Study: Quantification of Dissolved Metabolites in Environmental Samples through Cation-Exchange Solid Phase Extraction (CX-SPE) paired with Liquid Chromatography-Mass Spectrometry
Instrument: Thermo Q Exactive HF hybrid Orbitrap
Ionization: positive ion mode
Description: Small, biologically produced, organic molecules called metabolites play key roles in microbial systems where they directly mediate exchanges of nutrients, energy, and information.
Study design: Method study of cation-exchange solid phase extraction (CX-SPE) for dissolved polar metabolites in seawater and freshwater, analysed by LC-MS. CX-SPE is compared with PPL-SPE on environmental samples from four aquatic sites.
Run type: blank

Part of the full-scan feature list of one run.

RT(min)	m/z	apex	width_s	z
9.57	469.705	3.4e4	26	-
9.57	232.155	3.2e4	5	-
9.57	84.081	3.1e4	25	-
9.57	242.223	2.9e4	36	-
9.58	141.102	1.4e5	7	-
9.58	166.098	1.4e5	11	-
9.58	143.118	1.4e5	7	-
9.58	113.083	1.4e5	6	-
9.58	157.109	1.3e5	7	-
9.58	184.108	1.3e5	7	-
9.58	127.098	1.2e5	7	-
9.58	175.098	1.2e5	7	-
9.58	143.082	1.2e5	14	-
9.58	182.129	1.2e5	7	-
9.58	197.104	1.1e5	7	-
9.58	100.051	1.1e5	7	-
9.58	155.129	1.1e5	6	-
9.58	171.124	1.1e5	7	-
9.58	158.129	1.1e5	6	-
9.58	220.119	1.0e5	6	-
9.58	146.093	1.0e5	14	-
9.58	222.135	9.7e4	5	-
9.58	157.097	9.4e4	14	-
9.58	191.093	7.7e4	6	-
9.58	158.093	7.6e4	7	-
9.58	155.118	7.6e4	7	-
9.58	141.114	7.6e4	7	-
9.58	210.135	7.5e4	6	-
9.58	141.066	7.2e4	12	-
9.58	185.104	7.2e4	8	-
9.58	234.135	6.9e4	7	-
9.58	164.082	6.8e4	7	-
9.58	169.097	6.7e4	8	-
9.58	187.119	6.3e4	6	-
9.58	178.098	6.3e4	7	-
9.58	173.083	6.3e4	5	-
9.58	139.123	6.2e4	7	-
9.58	153.102	6.0e4	7	-
9.58	395.126	5.7e4	6	-
9.58	137.071	5.6e4	7	-
9.58	209.140	5.6e4	7	-
9.58	162.103	5.4e4	11	-
9.58	127.062	4.8e4	13	-
9.58	96.081	4.7e4	13	-
9.58	150.066	4.5e4	8	-
9.58	124.051	4.4e4	7	-
9.58	193.145	3.9e4	7	-
9.58	249.146	3.5e4	5	-
9.58	180.109	3.0e4	9	-
9.60	69.045	8.8e4	38	-
9.60	160.108	5.6e4	12	-
9.60	106.053	5.4e4	41	-
9.60	179.129	5.4e4	7	-
9.60	196.109	4.7e4	7	-
9.60	168.077	4.7e4	9	-
9.60	135.067	4.5e4	10	-
9.60	86.072	3.8e4	13	-
9.60	181.097	3.8e4	18	-
9.60	175.108	3.2e4	34	-
9.60	100.040	2.9e4	28	-
9.60	113.046	2.6e4	21	-
9.60	173.092	2.5e4	15	-
9.61	174.087	3.7e4	21	-
9.61	174.124	2.9e4	7	-
9.63	385.197	2.6e4	40	-
9.63	98.097	2.0e4	24	-
9.65	136.022	6.5e4	49	-
9.65	284.161	3.4e4	39	-
9.65	178.058	2.7e4	117	-
9.66	445.667	4.2e4	29	-
9.66	299.119	3.1e4	14	-
9.66	397.974	2.0e4	20	-
9.66	474.647	2.0e4	19	-
9.66	176.140	1.9e4	23	-
9.69	115.051	4.4e4	15	-
9.69	425.179	3.1e4	18	-
9.69	370.963	3.0e4	74	-
9.69	312.276	3.0e4	126	-
9.71	165.066	8.0e4	11	-
9.71	422.185	3.0e4	55	-
9.71	358.163	2.7e4	74	-
9.71	88.022	1.7e4	17	-
9.72	421.200	2.6e4	20	-
9.72	138.055	1.8e4	10	-
9.74	369.102	2.6e4	16	-
9.74	148.112	1.8e4	9	-
9.75	475.144	3.3e4	25	-
9.75	415.212	3.2e4	20	-
9.75	442.275	2.6e4	53	-
9.75	317.171	2.5e4	42	-
9.75	430.023	2.2e4	21	-
9.75	249.124	2.0e4	29	-
9.75	261.121	1.8e4	8	-
9.77	413.988	9.0e4	170	-
9.77	456.028	7.9e4	154	-
9.77	375.082	2.5e4	5	-
9.77	448.165	2.2e4	19	-
9.77	561.210	1.9e4	13	-
9.77	226.108	1.8e4	11	-
9.77	193.002	1.6e4	9	-
